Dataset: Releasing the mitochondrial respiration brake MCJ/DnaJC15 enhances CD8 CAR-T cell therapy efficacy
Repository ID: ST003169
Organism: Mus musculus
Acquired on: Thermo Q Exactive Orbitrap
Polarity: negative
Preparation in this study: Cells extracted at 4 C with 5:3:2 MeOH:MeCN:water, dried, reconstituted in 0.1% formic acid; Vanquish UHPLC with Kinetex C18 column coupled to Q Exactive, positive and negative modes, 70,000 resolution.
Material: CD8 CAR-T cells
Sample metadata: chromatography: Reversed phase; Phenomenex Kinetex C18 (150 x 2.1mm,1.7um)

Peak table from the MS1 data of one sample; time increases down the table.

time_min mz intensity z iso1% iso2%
1.91 183.012 1.5e5 - - -
1.91 329.124 1.4e5 - - -
1.91 577.323 1.4e5 - - -
1.91 235.098 1.1e5 - - -
1.91 147.959 9.3e4 - - -
1.91 692.378 7.8e4 - - -
1.91 363.202 5.6e5 1 15 -
1.91 301.129 5.4e5 1 15 -
1.91 165.041 3.4e5 - - -
1.91 193.087 2.7e5 - - -
1.91 345.192 2.6e5 - - -
1.91 327.145 2.4e5 - - -
1.91 433.244 2.3e5 - - -
1.91 371.207 2.0e5 - - -
1.91 349.150 1.5e5 - - -
1.91 500.278 1.3e5 - - -
1.91 202.153 1.1e5 - - -
1.91 524.278 1.0e5 - - -
1.91 550.250 9.9e4 - - -
1.91 374.190 9.7e4 - - -
1.91 435.187 9.3e4 - - -
1.91 125.097 9.0e4 - - -
1.92 283.119 2.8e5 - - -
1.92 297.135 2.6e5 - - -
1.92 337.184 1.9e5 - - -
1.92 225.062 1.4e5 - - -
1.92 615.302 1.2e5 - - -
1.92 77.792 8.9e4 - - -
1.92 281.103 8.2e4 - - -
1.92 239.067 6.1e5 - - -
1.92 573.292 3.5e5 - - -
1.92 297.120 2.5e5 - - -
1.92 431.192 1.8e5 - - -
1.92 421.244 1.2e5 - - -
1.92 369.239 1.2e5 - - -
1.92 491.286 1.1e5 - - -
1.92 457.281 1.0e5 - - -
1.92 495.281 9.0e4 - - -
1.92 383.255 8.9e4 - - -
1.93 347.171 5.9e5 1 21 -
